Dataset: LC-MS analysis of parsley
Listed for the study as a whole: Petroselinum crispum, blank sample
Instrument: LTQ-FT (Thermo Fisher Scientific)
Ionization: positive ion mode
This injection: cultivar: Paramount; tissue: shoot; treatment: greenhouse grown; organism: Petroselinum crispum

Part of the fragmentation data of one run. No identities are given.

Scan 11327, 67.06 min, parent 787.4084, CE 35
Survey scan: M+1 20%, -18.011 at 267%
271.1167 382
287.0163 999
407.4986 97
458.3984 62
523.3083 95
542.8999 102
571.2006 110
625.1943 113
675.8030 69
706.5853 93
711.3605 81
759.0837 81
769.3937 90
771.6777 209

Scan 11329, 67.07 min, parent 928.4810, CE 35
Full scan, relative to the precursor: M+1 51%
645.1942 22
646.4781 70
660.4328 22
677.9053 102
678.6721 59
749.4305 95
766.5161 232
767.4714 999
791.4553 40
809.4412 22
857.4883 33
875.4149 52
893.3823 43
911.3514 21

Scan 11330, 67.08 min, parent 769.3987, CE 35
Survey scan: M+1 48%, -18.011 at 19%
276.2414 72
381.0476 65
532.2708 68
548.3851 103
568.9341 107
606.4484 84
607.1501 69
608.3874 294
641.2130 65
681.9588 63
699.5976 145
708.5593 63
726.5559 100
752.3638 999

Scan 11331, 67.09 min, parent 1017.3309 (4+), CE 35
308.1645 562
543.8887 142
547.2632 141
725.4689 128
775.7062 170
805.2690 128
827.5573 155
854.5131 901
855.3018 999
887.2959 258
888.1628 261
941.6940 271
980.7955 303
998.0026 305

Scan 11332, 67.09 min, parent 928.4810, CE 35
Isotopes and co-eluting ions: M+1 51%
645.5800 29
678.3016 29
679.3807 134
748.5638 19
750.4216 62
766.4451 112
767.5515 314
768.3725 999
791.7221 18
792.5392 33
858.5340 23
876.4039 46
894.3376 44
912.4305 25

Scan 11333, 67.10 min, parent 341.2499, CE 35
108.9583 32
121.0127 29
135.1423 21
149.0167 27
157.1904 17
161.0009 18
172.9433 19
217.0821 24
247.3057 39
281.2342 20
283.2362 65
299.1410 29
305.1449 38
323.3007 999

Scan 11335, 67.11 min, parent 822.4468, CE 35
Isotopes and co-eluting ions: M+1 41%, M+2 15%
427.5253 14
463.4365 209
589.4921 20
607.4523 999
652.8074 27
733.6396 15
751.2795 77
768.4371 17
769.2405 67
778.4349 36
784.2303 16
792.2690 17
803.7941 27
804.5117 48

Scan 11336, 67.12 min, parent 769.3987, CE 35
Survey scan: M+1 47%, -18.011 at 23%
285.3000 94
287.1872 74
413.4399 66
463.4014 168
483.3689 68
524.4763 68
568.1441 82
571.4338 78
589.4024 92
600.2634 86
607.2791 377
683.0864 83
733.2180 112
751.4910 999

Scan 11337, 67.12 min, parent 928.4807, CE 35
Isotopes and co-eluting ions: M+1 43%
645.4780 23
646.4189 61
677.4423 31
678.4781 96
732.5289 12
748.4633 12
749.4241 90
766.5664 237
767.3716 999
791.4333 38
857.5402 12
875.2957 59
893.4809 49
911.4077 19

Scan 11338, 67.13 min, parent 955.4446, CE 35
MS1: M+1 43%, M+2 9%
672.3280 48
704.3196 51
775.3967 107
793.3109 999
835.2537 25
883.2587 11
901.3749 27
919.3834 46
937.4608 21

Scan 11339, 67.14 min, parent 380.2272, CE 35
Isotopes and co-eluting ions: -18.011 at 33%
179.0476 92
207.0432 79
215.1153 87
236.2039 127
246.0845 85
320.2686 183
322.1871 74
333.9996 156
335.2934 130
344.2244 269
344.8731 75
359.6968 69
362.2291 999
363.0967 236

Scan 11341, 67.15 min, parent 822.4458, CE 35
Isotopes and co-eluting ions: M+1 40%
361.1346 27
427.3240 26
444.1295 27
445.3430 54
463.3602 337
607.3708 999
660.5011 22
738.1867 29
751.4182 111
768.5530 37
769.2955 80
786.6581 25
804.4290 34
813.5079 28

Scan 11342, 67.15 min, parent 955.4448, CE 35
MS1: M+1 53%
654.3130 13
672.4426 69
704.5287 44
758.4262 11
775.3392 109
793.3543 999
817.5224 13
835.3159 21
901.3724 23
919.4177 48
937.2934 36

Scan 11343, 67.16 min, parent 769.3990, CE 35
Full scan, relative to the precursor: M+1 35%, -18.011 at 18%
269.3241 113
377.1102 105
413.1969 148
423.4080 143
541.2291 88
555.2538 92
557.1432 120
589.5610 162
607.1099 359
705.5241 105
725.5780 109
733.4909 257
751.4111 999
753.4651 98

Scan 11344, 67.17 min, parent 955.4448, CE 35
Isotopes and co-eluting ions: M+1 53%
672.3442 27
673.2835 62
705.4202 62
759.0508 25
775.4332 33
776.3636 140
793.4329 200
794.4396 999
836.2866 31
872.2087 19
884.4282 15
902.3356 45
920.3111 70
938.1875 45

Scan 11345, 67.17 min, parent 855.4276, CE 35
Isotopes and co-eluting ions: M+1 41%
570.3445 16
572.4791 43
604.3873 133
658.4691 25
675.3244 86
693.3161 999
717.4901 14
735.3098 22
766.1673 12
771.3803 13
783.4088 13
801.3101 24
819.4332 28
837.3615 25

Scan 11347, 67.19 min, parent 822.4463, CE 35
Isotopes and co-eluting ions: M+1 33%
321.3212 20
401.4260 24
445.4149 213
463.2180 270
607.3764 999
733.5408 38
750.7997 118
751.5137 64
766.0328 42
769.4903 71
786.7533 92
800.5488 29
803.9235 24
804.5600 26

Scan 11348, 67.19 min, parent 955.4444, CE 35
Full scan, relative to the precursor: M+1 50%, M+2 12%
654.3408 12
672.4398 55
704.4244 71
775.3894 119
793.2824 999
817.4048 14
835.4107 23
901.3852 25
919.4691 50
937.3294 49

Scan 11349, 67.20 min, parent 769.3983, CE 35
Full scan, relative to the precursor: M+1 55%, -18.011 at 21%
303.2415 72
353.0732 130
389.2645 101
393.2663 76
395.3386 62
427.5192 62
445.2412 141
463.2560 152
487.2225 60
589.2419 161
607.1922 354
709.3194 73
733.5176 124
751.3079 999

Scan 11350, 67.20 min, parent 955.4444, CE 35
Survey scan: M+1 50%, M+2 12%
655.2947 11
672.2100 12
673.2645 65
704.3787 24
705.3552 50
775.2155 19
776.3890 90
793.3604 186
794.3220 999
818.3681 11
836.2357 33
902.2936 36
920.3043 72
938.4935 21

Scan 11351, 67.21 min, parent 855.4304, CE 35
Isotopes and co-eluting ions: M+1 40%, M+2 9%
570.6288 10
572.4347 25
586.4697 10
604.4095 140
658.2742 14
675.3370 76
693.3860 999
717.5084 21
735.4122 17
783.2341 15
801.4909 41
819.4000 50
837.3785 28

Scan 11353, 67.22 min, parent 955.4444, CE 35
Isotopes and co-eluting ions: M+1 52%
308.3542 13
672.2224 19
673.3980 62
704.4081 12
705.4486 84
759.4470 13
775.5051 25
776.3459 98
793.5029 282
794.3149 999
836.4451 39
902.4432 41
920.4772 80
938.4355 45

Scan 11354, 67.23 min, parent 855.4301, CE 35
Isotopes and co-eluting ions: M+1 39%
554.2116 10
570.2266 17
572.3936 28
604.3969 129
658.3223 15
675.3596 71
693.3017 999
717.3615 11
735.2758 16
783.5274 12
801.4700 26
819.5439 62
837.2101 29

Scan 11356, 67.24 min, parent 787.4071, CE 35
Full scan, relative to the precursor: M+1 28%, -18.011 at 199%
271.0173 412
287.1101 999
297.3192 79
611.0222 74
619.3906 102
655.1860 80
690.4363 105
699.2795 74
715.2030 83
720.2234 80
751.7171 176
766.0462 66
769.0958 424
769.8514 152

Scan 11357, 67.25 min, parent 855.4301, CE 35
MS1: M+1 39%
572.3708 33
573.4508 43
604.2481 51
605.3608 112
607.5952 12
676.3620 126
693.4120 202
694.3766 999
718.3769 33
736.2785 24
772.4108 22
802.2643 64
820.3666 52
838.3115 38

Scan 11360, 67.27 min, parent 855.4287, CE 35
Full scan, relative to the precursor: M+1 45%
572.3956 21
573.2365 31
604.4700 87
605.3896 145
676.2618 140
693.4437 263
694.3826 999
718.4039 35
735.9539 22
772.1481 17
784.5820 19
802.2881 58
820.4128 59
838.4316 30

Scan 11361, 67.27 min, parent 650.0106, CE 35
271.1801 655
428.0475 212
518.8336 272
531.4333 155
555.8832 187
568.0689 180
569.4445 186
587.1979 171
605.4106 238
607.0971 312
613.3574 402
621.3455 167
631.4214 999
632.2650 736

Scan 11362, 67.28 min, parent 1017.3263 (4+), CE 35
308.2321 346
622.3105 256
689.9106 402
708.7119 175
780.3334 218
837.2031 972
855.2921 999
861.4624 154
871.8975 379
886.5396 260
888.1677 475
942.2737 176
999.4487 445
1119.6719 499

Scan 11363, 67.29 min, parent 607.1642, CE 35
269.2856 43
271.1617 999
285.0463 27
339.2186 57
395.2184 89
402.9617 26
457.0059 20
463.4128 54
475.1734 518
507.4920 33
529.4409 20
533.1749 21
571.3811 33
589.2479 92

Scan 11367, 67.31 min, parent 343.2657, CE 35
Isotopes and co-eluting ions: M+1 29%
247.3111 11
307.1853 34
314.3686 64
315.3810 38
325.1653 999
326.2477 11

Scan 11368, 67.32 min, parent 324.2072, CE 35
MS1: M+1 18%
212.1051 30
268.1203 999
306.0531 15

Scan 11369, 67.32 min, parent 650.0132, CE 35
271.1212 805
390.3528 163
400.6992 224
421.9506 177
436.3773 157
515.8357 342
538.4918 322
540.2753 163
568.9626 245
603.8011 390
606.2516 472
614.1458 153
618.8382 218
631.5211 999

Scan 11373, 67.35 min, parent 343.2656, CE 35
135.0087 11
247.3010 21
269.1872 13
283.0486 17
296.8340 10
307.2437 47
314.3709 124
325.2877 999

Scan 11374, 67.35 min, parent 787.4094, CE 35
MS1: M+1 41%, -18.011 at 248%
287.1732 999
322.3082 111
493.1709 103
564.4785 124
611.3768 260
640.3255 101
669.2767 173
699.5259 165
701.6459 108
705.5040 370
713.0519 96
727.1701 120
743.4997 342
769.2193 191

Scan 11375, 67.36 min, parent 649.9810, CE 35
271.1201 999
313.2339 194
341.2487 166
410.8937 134
431.3747 198
545.1838 284
576.8294 201
589.5135 158
591.6180 171
603.5250 223
613.1602 194
616.9514 274
631.3262 659
632.2419 369

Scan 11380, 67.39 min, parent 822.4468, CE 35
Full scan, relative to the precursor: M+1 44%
395.0899 94
407.2311 107
444.0687 141
464.4779 122
465.5301 78
498.7948 85
607.6011 246
608.5010 999
734.5964 178
752.1501 72
779.3958 231
801.1981 123
805.3672 141
814.5685 68

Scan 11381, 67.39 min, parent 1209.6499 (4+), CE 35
1011.3145 118
1047.3542 203
1158.7727 142
1176.6914 162
1255.4033 299
1260.9507 158
1355.4630 254
1356.3885 123
1393.2856 449
1427.3646 159
1476.1669 999
1508.1747 310
1568.7949 208
1718.3480 174

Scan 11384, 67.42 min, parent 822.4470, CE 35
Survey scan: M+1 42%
249.0534 99
361.2376 130
463.4816 278
464.3489 561
540.3206 95
581.4283 135
605.3130 153
607.4426 306
608.4684 999
611.3790 146
640.6492 72
752.4629 562
769.6928 145
805.1807 231

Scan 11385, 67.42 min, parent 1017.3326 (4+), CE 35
307.9254 251
690.7662 99
777.3008 237
785.3337 99
826.5475 145
855.1644 999
888.3302 131
896.9781 270
999.2743 452
1000.8942 106
1155.6885 124
1247.0454 158
1268.8395 202
1679.4651 159

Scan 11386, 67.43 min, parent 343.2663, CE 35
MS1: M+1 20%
240.2092 11
307.3012 30
314.3842 64
315.3803 34
325.1713 999
326.0713 16

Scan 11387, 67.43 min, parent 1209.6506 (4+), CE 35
474.3028 97
871.3502 216
959.5743 239
1045.5812 154
1047.4426 999
1151.9341 90
1165.7417 271
1173.1061 111
1190.5649 234
1194.7198 236
1235.6161 83

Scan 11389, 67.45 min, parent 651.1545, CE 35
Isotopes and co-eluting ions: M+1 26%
271.0581 999
313.1188 12
403.1811 19
433.1414 48
475.0519 35
519.1178 628
565.1028 49
632.4973 11
633.3544 13

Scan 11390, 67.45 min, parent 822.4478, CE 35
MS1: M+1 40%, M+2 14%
446.4986 89
464.3652 166
607.8329 531
608.4751 999
643.6054 231
660.9709 133
667.7174 186
689.1536 76
752.3517 110
761.4951 91
769.0189 141
770.2114 302
779.2936 228
806.4576 129

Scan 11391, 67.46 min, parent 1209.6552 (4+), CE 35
560.4401 159
864.0686 198
867.3561 273
889.3394 183
1046.5393 242
1165.2515 204
1191.3724 159
1260.7909 666
1393.0040 611
1393.9139 173
1426.8132 491
1475.7157 999
1476.3169 267
1565.7794 185

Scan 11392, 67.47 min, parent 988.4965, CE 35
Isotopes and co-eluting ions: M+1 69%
576.4231 25
661.3380 54
679.3920 522
697.4220 132
751.4790 30
790.3795 22
807.9551 27
808.5801 73
826.3732 999
840.8997 36
841.5062 69
859.3818 68
904.6105 25
970.3870 66

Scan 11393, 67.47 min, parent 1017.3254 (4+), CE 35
308.1123 554
308.8201 164
401.2919 115
529.3032 235
606.3370 131
782.9568 100
833.2161 112
836.1898 104
854.1544 999
855.2595 565
887.2744 557
913.4969 272
980.1860 215
998.7549 146

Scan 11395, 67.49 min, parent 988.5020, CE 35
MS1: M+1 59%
501.3850 23
576.4170 20
661.3676 28
679.3470 472
697.3722 110
751.4858 29
790.6539 18
807.8992 32
808.5052 57
826.3972 999
841.3815 60
859.2692 53
913.4604 29
970.4432 60

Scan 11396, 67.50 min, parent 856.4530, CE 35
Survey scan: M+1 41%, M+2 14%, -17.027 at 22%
338.3762 88
513.8735 64
605.4738 93
615.1702 66
676.2093 168
693.3514 285
694.3664 999
727.0770 107
769.9646 100
780.8377 190
820.8287 141
821.4498 88
838.3051 102
840.6841 69

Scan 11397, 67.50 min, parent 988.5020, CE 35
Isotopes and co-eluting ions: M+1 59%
662.4799 31
679.4639 226
680.3749 452
697.5744 47
698.4294 175
752.4939 33
808.4935 29
809.4839 139
826.6060 306
827.4729 999
842.3678 115
859.5458 58
860.3564 74
971.4584 67

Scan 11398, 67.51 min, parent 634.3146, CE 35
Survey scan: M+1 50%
209.0354 122
234.9422 43
274.0850 37
303.2684 29
313.1668 40
325.2733 32
327.2634 41
359.1590 915
385.2710 135
402.1772 233
488.3916 126
505.1888 999
559.3232 137
616.0278 83

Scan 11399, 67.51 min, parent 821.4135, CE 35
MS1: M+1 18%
241.2155 228
335.2348 563
351.3389 247
369.2839 717
377.2002 420
387.2839 377
443.3273 999
461.4322 480
479.3381 511
497.1531 542
641.4894 231
659.4771 359
777.0281 269
803.2809 662

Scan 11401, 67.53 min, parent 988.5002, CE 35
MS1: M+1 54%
501.4192 31
576.4742 19
661.3455 60
679.3223 497
697.2708 143
738.3602 14
751.4122 29
790.5774 29
808.5349 118
826.4480 999
841.2289 78
859.2920 72
913.3859 24
970.2773 70

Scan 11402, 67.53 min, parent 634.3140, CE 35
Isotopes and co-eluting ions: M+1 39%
207.0435 37
209.0613 119
274.0439 50
313.1671 39
359.1575 648
385.1830 88
402.1842 193
413.2173 29
437.2014 38
488.1615 142
505.2109 999
558.6686 31
559.2834 82
616.6588 30

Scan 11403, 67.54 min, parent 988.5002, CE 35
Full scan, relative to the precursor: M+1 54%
502.3978 30
662.4762 56
679.6116 215
680.4469 411
697.3817 54
698.3808 99
752.4918 30
809.5040 116
826.5470 224
827.4211 999
842.3107 113
860.2164 80
914.4390 36
971.3364 74

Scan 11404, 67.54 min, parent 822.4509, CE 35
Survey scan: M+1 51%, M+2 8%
275.1519 71
350.8306 64
370.4099 104
443.1813 69
461.5265 77
462.2281 182
463.0673 350
607.4416 999
660.4080 76
751.2836 198
763.1213 102
769.0384 93
790.3798 82
804.1860 85

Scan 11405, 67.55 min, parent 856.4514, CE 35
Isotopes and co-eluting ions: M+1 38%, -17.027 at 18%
353.2857 139
495.6555 67
497.4171 51
523.9385 121
541.4906 78
599.6374 95
604.7280 181
605.6519 85
662.1854 59
694.1420 999
708.5401 115
784.3574 70
812.1746 71
821.1124 94

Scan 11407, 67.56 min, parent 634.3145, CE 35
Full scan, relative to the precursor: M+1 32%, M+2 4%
206.9999 38
209.0600 111
263.1113 44
274.0226 27
291.0429 30
313.1925 53
359.1930 770
384.7161 32
385.3676 70
402.1910 222
488.2709 121
505.1879 999
559.3384 106
616.1788 29

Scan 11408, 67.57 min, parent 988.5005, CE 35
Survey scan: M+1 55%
662.4222 27
679.4301 155
680.4088 423
697.3109 46
698.4174 113
752.3884 36
808.4602 30
809.4095 125
826.3396 189
827.3647 999
842.3427 67
860.3035 70
905.2472 27
971.5537 54

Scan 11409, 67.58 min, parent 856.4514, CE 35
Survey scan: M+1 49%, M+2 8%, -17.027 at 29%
303.0271 98
336.3992 136
479.3784 126
495.9960 117
497.5216 99
605.2851 158
664.0588 176
674.3734 136
693.4509 171
694.4698 999
750.6161 256
819.6275 117
820.8139 256
838.2996 182

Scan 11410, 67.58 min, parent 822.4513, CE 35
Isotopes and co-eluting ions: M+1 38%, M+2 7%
302.1818 88
328.2040 103
388.1260 92
444.4574 217
462.2028 99
463.4210 380
480.4775 92
498.3083 92
607.3684 999
660.6149 166
693.4421 92
751.4030 108
768.7230 220
769.6498 98

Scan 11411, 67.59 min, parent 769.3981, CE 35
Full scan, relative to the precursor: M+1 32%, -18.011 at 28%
395.4113 149
445.3354 300
481.2020 268
509.4147 212
523.2684 141
589.2086 123
607.5520 609
636.8605 122
679.1733 121
687.2934 158
699.5725 155
733.8720 174
751.3918 999
756.9536 238

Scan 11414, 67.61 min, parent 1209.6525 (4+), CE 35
752.7732 246
846.1960 354
866.7014 253
885.2786 426
1047.3439 940
1102.1669 935
1120.0400 284
1134.5472 400
1219.8169 392
1355.9681 837
1469.9669 477
1476.0697 999
1657.0500 338
1756.4943 691

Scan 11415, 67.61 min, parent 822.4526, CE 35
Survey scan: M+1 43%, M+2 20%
336.4097 109
385.4684 80
388.9730 110
419.4119 109
444.5004 82
461.5609 117
463.4280 317
479.6882 83
480.2949 90
498.1280 163
607.3459 999
690.0916 81
769.5554 129
804.2485 144

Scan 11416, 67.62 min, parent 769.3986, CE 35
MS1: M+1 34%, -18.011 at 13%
248.7893 347
285.0165 212
344.3569 168
369.4372 172
372.2338 172
515.8135 173
587.2967 206
589.3461 187
607.0098 419
607.6467 340
711.5027 211
715.1119 234
733.3505 186
751.3500 999

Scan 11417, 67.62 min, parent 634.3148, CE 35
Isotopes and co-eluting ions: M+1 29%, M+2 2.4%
209.0758 132
210.0479 69
271.1284 63
359.1960 376
360.2866 664
386.2452 95
402.0764 71
403.1764 123
489.3391 112
505.2604 245
506.2802 999
560.3604 119
591.2123 67
617.3177 147

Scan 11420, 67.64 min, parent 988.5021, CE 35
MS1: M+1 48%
679.4601 111
680.4302 217
681.4526 467
698.1791 53
699.3146 121
753.5911 38
809.4597 40
810.4083 153
826.3573 74
827.5802 333
828.3848 999
843.2725 88
861.3306 67
972.4570 89

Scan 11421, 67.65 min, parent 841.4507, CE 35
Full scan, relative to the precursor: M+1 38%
558.2907 69
590.3654 256
644.3162 18
661.3575 75
678.7190 32
679.4023 999
684.4215 14
703.4122 15
721.3564 13
752.2756 33
769.4212 18
787.4734 54
805.3983 63
823.3165 29

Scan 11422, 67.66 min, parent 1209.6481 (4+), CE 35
561.2678 177
1047.4368 286
1054.2947 202
1147.2474 168
1249.2538 130
1252.1616 144
1255.7766 259
1261.7104 256
1355.5508 182
1393.3124 165
1470.3207 722
1476.0289 999
1756.0725 137
1891.1898 192

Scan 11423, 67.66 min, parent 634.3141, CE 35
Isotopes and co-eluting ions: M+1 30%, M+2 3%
209.0183 151
271.1901 162
291.2478 69
326.2021 67
359.1472 338
360.2484 897
386.3306 116
403.3168 251
438.3845 64
489.3995 99
505.3819 353
506.3022 999
560.1642 190
617.5304 88

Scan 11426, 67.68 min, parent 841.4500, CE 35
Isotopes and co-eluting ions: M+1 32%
558.4701 66
590.3767 225
600.5023 15
661.4312 78
679.3481 999
703.4568 27
716.4702 15
720.3751 22
721.4495 19
752.3365 45
769.5497 14
787.4416 66
805.4688 65
823.4037 24

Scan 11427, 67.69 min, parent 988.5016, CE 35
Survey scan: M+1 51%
679.3411 89
680.4902 180
681.4374 407
698.4835 40
699.3876 105
792.5315 43
810.4170 135
826.3010 72
827.5549 238
828.3678 999
842.6611 34
843.3452 98
861.3541 71
972.5793 49

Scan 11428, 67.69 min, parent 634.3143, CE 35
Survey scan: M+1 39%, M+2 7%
209.0468 97
255.1266 62
271.2338 52
359.3224 385
360.3145 667
386.2982 110
402.2151 129
403.2066 221
414.2783 53
489.2872 47
505.1006 178
506.2600 999
560.3864 139
617.2941 121

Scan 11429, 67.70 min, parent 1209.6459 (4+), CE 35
885.2826 189
918.1437 303
1029.0684 362
1047.3400 182
1137.1069 251
1191.1951 182
1260.7709 605
1293.4343 243
1392.9423 395
1426.8475 534
1450.6854 248
1464.2845 144
1470.4192 259
1475.9117 999

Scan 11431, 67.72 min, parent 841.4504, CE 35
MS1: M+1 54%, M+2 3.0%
558.4152 79
589.8638 14
590.4950 241
661.3945 81
679.2844 999
702.8477 17
703.4770 19
720.1982 16
721.4262 19
752.2581 48
769.3936 20
787.4644 63
805.4122 70
823.4669 23

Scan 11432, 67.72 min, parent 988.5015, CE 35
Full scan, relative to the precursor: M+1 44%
663.4957 57
679.5407 73
680.6185 224
681.4420 430
698.3595 49
699.3462 92
810.4204 126
826.2661 50
827.5447 327
828.4808 999
842.9189 66
843.5680 62
861.2279 74
972.4097 70

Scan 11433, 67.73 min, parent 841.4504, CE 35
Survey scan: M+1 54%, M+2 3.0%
558.3036 20
559.4013 64
590.3564 64
591.4348 212
662.3148 58
679.3005 203
680.4196 999
704.5377 35
722.3769 28
753.2145 61
770.3936 20
788.4830 72
806.4536 84
824.3064 28

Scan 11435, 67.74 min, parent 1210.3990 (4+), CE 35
410.5963 121
1036.6681 185
1047.5249 109
1054.5697 165
1168.1711 228
1261.5044 839
1265.5818 121
1349.9860 216
1355.9003 195
1393.4854 646
1427.3689 720
1464.4789 123
1470.1094 348
1476.3427 999

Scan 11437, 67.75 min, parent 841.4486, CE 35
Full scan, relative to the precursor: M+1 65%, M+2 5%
558.4824 28
559.4995 59
590.4162 85
591.3994 235
662.3065 70
679.5246 264
680.3365 999
704.2800 37
721.7565 36
753.5793 31
770.3927 35
788.3777 80
806.3682 63
824.3649 25

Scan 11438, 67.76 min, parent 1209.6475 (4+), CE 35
1047.4888 264
1054.4048 320
1191.6360 312
1239.6787 180
1255.3066 372
1261.3232 471
1355.4030 346
1387.2440 148
1393.2782 624
1427.0099 432
1470.0951 226
1476.0486 999
1476.9454 164
1756.2257 205

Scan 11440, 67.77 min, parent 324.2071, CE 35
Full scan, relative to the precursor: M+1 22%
212.1216 28
268.1344 999
306.1859 14

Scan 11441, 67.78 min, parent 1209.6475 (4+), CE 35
1054.1985 79
1085.3088 68
1102.7028 83
1171.3763 90
1255.4838 67
1261.4287 202
1355.3356 181
1356.0964 110
1393.4152 206
1427.2020 226
1437.3862 115
1470.2488 276
1476.3248 999
1525.4601 91

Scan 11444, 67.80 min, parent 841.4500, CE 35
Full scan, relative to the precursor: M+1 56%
557.5450 20
559.3840 52
590.3735 83
591.4598 192
645.1996 26
662.4575 61
679.3411 189
680.3621 999
704.5510 24
753.4236 38
770.3179 41
788.4599 74
806.4545 79
824.3450 27

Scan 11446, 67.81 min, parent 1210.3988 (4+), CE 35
410.1176 81
800.0104 78
808.7672 76
902.5167 62
1054.5669 83
1096.5295 69
1166.3550 64
1255.4956 116
1261.5852 427
1355.9261 128
1393.4595 148
1470.3129 214
1476.3135 999
1477.9525 73

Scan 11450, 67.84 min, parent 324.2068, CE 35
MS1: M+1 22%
212.0983 26
268.1226 999
306.1251 18

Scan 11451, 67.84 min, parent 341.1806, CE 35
109.0246 19
121.0289 47
135.0174 24
147.0322 27
148.9167 36
161.1816 25
216.9635 21
281.2274 22
283.0778 27
294.8762 26
305.2532 49
312.2784 25
313.2642 29
323.2648 999

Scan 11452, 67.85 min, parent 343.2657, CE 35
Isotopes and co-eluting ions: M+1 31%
247.3019 15
307.3636 33
314.3537 84
325.1891 999

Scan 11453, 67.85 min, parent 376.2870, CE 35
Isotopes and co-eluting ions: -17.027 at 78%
192.9491 133
232.2622 151
255.2762 147
277.1818 162
294.7507 138
297.2499 118
317.3718 143
326.8505 180
331.2482 246
340.9104 203
348.1703 128
352.6815 271
358.4091 850
359.1011 999

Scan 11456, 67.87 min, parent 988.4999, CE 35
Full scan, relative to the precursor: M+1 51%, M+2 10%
501.3782 28
576.4539 25
661.4596 53
679.4216 527
697.4132 101
738.3818 16
751.4490 28
790.4636 23
808.3418 112
826.4277 999
841.3567 82
859.2886 57
913.4316 24
970.4440 55

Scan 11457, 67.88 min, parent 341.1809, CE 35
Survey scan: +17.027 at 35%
109.0199 30
121.0610 26
123.0369 31
135.1290 42
146.9616 27
148.9888 22
160.8534 32
217.0726 21
247.1944 63
283.2480 34
295.1788 20
305.2398 44
313.2946 28
323.2156 999

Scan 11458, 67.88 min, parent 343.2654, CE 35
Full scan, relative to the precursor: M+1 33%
247.2081 15
307.1939 39
325.1606 999
326.1443 14

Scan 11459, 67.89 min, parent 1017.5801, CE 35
744.1348 346
793.2357 334
797.4579 848
841.5775 481
852.5890 578
855.1522 886
870.5936 999
879.8290 701
909.8387 346
963.7823 459
973.7080 480
985.6023 463
987.6730 488
999.3541 612
